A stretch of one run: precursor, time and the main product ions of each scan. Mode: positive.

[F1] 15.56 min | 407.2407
strong (>30%): 371.2197 339.1958 311.1990 301.1792 283.1702 265.1555
medium (5-30%): 389.2333 372.2254 357.2083 353.2115 343.2288 340.1949 329.2114 328.1954 325.2101 321.1860 312.1955 302.1806 299.1643 293.1886 287.1980 284.1703 281.1513 137.0575 119.0790 110.0574 109.0611 105.0671

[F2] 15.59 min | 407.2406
strong (>30%): 372.2234 371.2200 311.2013 301.1814 283.1692
medium (5-30%): 390.2360 389.2322 357.2057 354.2184 353.2139 340.1992 339.1964 329.2100 321.1839 312.2037 303.1817 302.1831 299.1579 293.1835 285.1736 284.1737 281.1530 266.1560 265.1646 137.0567 130.0698 109.0644 105.0702

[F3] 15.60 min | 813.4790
strong (>30%): 407.2444 390.2313 389.2285 283.1610
medium (5-30%): 721.9984 497.1250 455.2161 442.1844 441.2009 417.3369 411.1855 408.2517 393.2097 391.2950 382.2584 372.2254 371.2240 354.2079 349.1101 348.1962 341.1938 339.1839 301.1855 300.1408 293.1919 284.1769 282.1239 281.1645

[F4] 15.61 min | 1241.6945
strong (>30%): 835.4534 429.2239
medium (5-30%): 837.4680 836.4636 470.2454 430.2279
weak (<5%): 389.2234

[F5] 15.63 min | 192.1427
strong (>30%): 119.0481 91.0499
medium (5-30%): 120.0494 100.0719 92.0542
weak (<5%): 118.0657

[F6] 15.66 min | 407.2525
strong (>30%): 372.2294 371.2197 339.1961 311.1999 301.1751 284.1691 283.1649 110.0587
medium (5-30%): 404.1404 389.2461 388.1133 353.1973 340.7893 340.1955 333.1256 329.2320 325.2107 321.1891 305.1853 293.1858 281.1466 271.0760 266.1657 265.1588 142.0755 137.0597 122.0657 119.0834

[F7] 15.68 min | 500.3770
strong (>30%): 498.3271 498.1432 497.1923 485.3339 484.3547 483.3428 482.3300 481.3414 481.2058 466.2095 465.1522 463.2564 431.1914 393.1892 353.2396 343.2148 341.1205 328.1118 309.2300 300.2367 300.1361 299.0615 291.2277 152.0642 118.0632 117.0999 115.0937 99.0689

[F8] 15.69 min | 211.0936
strong (>30%): 115.0547
medium (5-30%): 169.0778 141.0536 140.0454 116.0567
weak (<5%): 211.0900

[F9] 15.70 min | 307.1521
strong (>30%): 293.3044 289.1295 288.2617 288.1274 275.0947 274.1902 273.1055 268.0956 265.1469 264.1034 263.1584 262.1597 169.0472 143.1062 137.0575 130.0610 122.0937 115.0573 113.0255 109.0562 105.0253 103.0632 101.0526 97.0637
medium (5-30%): 288.8397 275.2000 167.2015 106.0550

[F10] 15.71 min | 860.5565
strong (>30%): 846.4809 794.2654 777.3902 633.3320 572.3849 560.2170 553.0178 525.3197 499.3360 497.1030 487.1933 483.2787 482.2126 472.1893 457.1603 452.1166 438.9452 404.2367 388.2354 355.0752 354.2593 349.1895 347.1700 331.1340 306.0821 288.1378 269.9702 245.2318

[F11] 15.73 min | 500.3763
strong (>30%): 498.2824 484.3573 483.3474 481.3269 481.1804 463.2090 118.0903 117.0834 115.0725
medium (5-30%): 483.5153 482.3321 482.1896 432.1817 425.3277 410.0209 399.1525 398.6589 387.2125 386.1773 335.0945 313.1336 309.2300 301.1960 291.2415 274.1237 261.1049 146.0548 99.0199

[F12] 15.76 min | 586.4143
strong (>30%): 586.4125 569.3849
medium (5-30%): 584.1912 571.3768 570.3708 567.2151 541.0093 538.1918 536.1531 525.3678 514.1331 456.2702 455.2559 445.2373 439.1508 438.2503 429.3979 401.1485 384.1190 375.3668 372.2198 358.2739 349.1460 347.2079 325.1642 143.0748 130.0568 124.1080

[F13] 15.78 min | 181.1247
strong (>30%): 135.1131 107.0850 105.0676 91.0487
medium (5-30%): 163.1076 139.0763 137.0882 136.1300 130.0697 123.0837 122.0999 121.0937 120.0832 115.0462 111.0857 109.0904 108.0830 103.0474 97.0638 95.0812 93.0640 92.0565
weak (<5%): 119.0863 98.0650

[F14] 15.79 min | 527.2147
strong (>30%): 527.2123 509.2000
medium (5-30%): 511.2042 510.2047 446.2087
weak (<5%): 495.1768 477.1761 464.2227 119.0823 105.0688

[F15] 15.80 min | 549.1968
strong (>30%): 549.1976
weak (<5%): 547.3203 546.3043 534.1872 532.1551 530.3257 519.1624 517.2169 516.1808 508.1367 502.1242 501.1278 449.3080 415.1380 396.1869 389.1389 351.2638 322.1319 315.2420 306.1456 298.1883 296.1290 294.9935 275.0509 136.0601 130.0567 120.0804 109.0333

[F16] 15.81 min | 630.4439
strong (>30%): 630.4368 615.4243 614.4169 613.4169 365.2527
medium (5-30%): 628.3715 628.2940 627.3397 592.3328 544.2155 506.1104 498.1362 465.1752 459.2827 429.2986 428.2223 402.2597 366.1345 316.0834 307.2284 307.0684 288.2193 288.0689 283.1691 133.0834 130.0443 111.0484 96.0686

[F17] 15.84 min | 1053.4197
strong (>30%): 527.2124
medium (5-30%): 529.2128 528.2145 510.2040 509.2008
weak (<5%): 530.2122

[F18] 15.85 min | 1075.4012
strong (>30%): 550.1964 549.1947
medium (5-30%): 551.1953

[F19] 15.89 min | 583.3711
strong (>30%): 569.3928 565.3450 555.3829 484.2988 480.2723 470.2874 415.2592 371.2211 370.2288 353.2090 325.2151
medium (5-30%): 581.3521 581.2398 556.3696 481.3175 471.3048 452.2651 442.2882 424.2752 372.2186 354.1839 335.1966 299.1238 297.2110 287.2075 130.0487 127.1181 125.0907

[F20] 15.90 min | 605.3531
strong (>30%): 605.3513
medium (5-30%): 393.1940
weak (<5%): 603.4067 603.2744 507.2782 486.2226 483.2822 446.2584 422.1376 415.2471 394.2121 385.1631 381.0436 349.2004 347.1800 340.0878 339.2053 333.1867 306.1349 303.2611 281.1230 280.1060 145.1356 133.0923 113.0174 107.0808 95.0856 93.0729

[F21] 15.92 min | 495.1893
strong (>30%): 495.1858
medium (5-30%): 477.1859
weak (<5%): 493.2627 493.1316 476.3616 475.2287 460.2806 452.3140 434.2111 401.2617 385.1989 379.1638 364.1017 355.0628 351.2193 340.1398 325.3205 309.2348 303.1253 298.1602 265.1173 151.1008 130.0431 120.0764 110.0624 109.0636 105.0593 103.0445

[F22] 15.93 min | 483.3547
strong (>30%): 481.3058 481.1837 480.2986 447.2047 380.3221 327.1096 309.0374 274.1861 270.1309 122.1024 117.0850 105.0672
medium (5-30%): 464.2647 420.0663 397.3187 361.0783 346.1205 341.1569 336.2097 308.1206 306.8408 287.0808 278.1690 126.0353 123.0693 116.0920 96.0880 93.0618

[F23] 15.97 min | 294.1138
strong (>30%): 278.0457 277.0487 265.1264 258.1928 146.1041 136.1239 131.0639 130.0604 129.8245 118.0551 115.0498 103.0490 93.0479 91.0480
medium (5-30%): 276.1737 262.0927 262.0136 174.0552 161.0764 149.1369 147.0592 123.9979 121.0525 107.0818 105.0886 102.0411 99.0766 97.9997

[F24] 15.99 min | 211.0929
strong (>30%): 115.0536
medium (5-30%): 211.0890 169.0759 168.0753 141.0551 140.0493 139.0569 116.0564 109.0083
weak (<5%): 142.0632 108.0017

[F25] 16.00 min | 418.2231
strong (>30%): 126.0517 108.0437
medium (5-30%): 416.3322 381.2513 333.1224 302.0950 127.0569
weak (<5%): 416.1890 273.0788 109.0409

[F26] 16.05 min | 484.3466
strong (>30%): 482.3213 470.2243 467.1930 466.1848 453.2172 439.2078 424.2480 408.1588 390.1825 368.0469 367.2732 361.1400 355.1100 351.2267 333.1526 329.2079 329.0801 311.2035 306.1140 285.1677 284.1809 283.1529 280.0987 261.0927 185.0478 125.0044 117.0910 116.0575

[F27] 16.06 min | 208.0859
strong (>30%): 125.0033 115.0492 105.0440 97.0083
medium (5-30%): 178.0359 169.0646 166.0853 166.0173 165.8702 165.0383 151.0040 143.9078 137.0309 123.0460 121.0431 120.0369 119.0329 116.0538 115.8933 110.0168 104.0547 103.9301 99.0065 95.9997 94.9872 94.0616 93.0197 91.0454

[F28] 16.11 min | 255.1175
strong (>30%): 237.1052 209.1042 194.0877 182.0829 155.0653 130.0595 128.0594 127.0508 119.0854 117.0564 115.0504 103.0461 91.0470
medium (5-30%): 192.0858 191.0732 190.0659 179.0699 176.0435 170.0548 168.0740 154.0692 147.0842 140.0425 137.1012 129.0645 118.0554 112.0350 109.1064

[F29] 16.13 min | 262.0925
strong (>30%): 262.0887 126.0365
medium (5-30%): 128.0291 127.0409 113.0266 99.0227 97.0070
weak (<5%): 98.0051

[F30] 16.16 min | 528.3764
strong (>30%): 528.3824 526.3152
medium (5-30%): 526.8060 524.1044 514.3091 510.2073 508.3039 490.2960 489.2712 484.3563 446.3287 445.0996 409.1397 399.1391 397.2375 367.2866 360.2523 355.2354 338.2506 337.1193 326.1302 317.1493 284.1191 280.0847 145.1281 137.0534 113.0963 107.0776

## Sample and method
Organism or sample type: Bacteria (unidentified marine isolate)
Mass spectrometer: micrOTOF-Q II
Sample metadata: method: C18 reverse phase, ESI positive, micrOTOF-Q II; insecticidal activity class: C; material: bacterial culture extract; extract: ethyl acetate; medium: A1 liquid medium
Data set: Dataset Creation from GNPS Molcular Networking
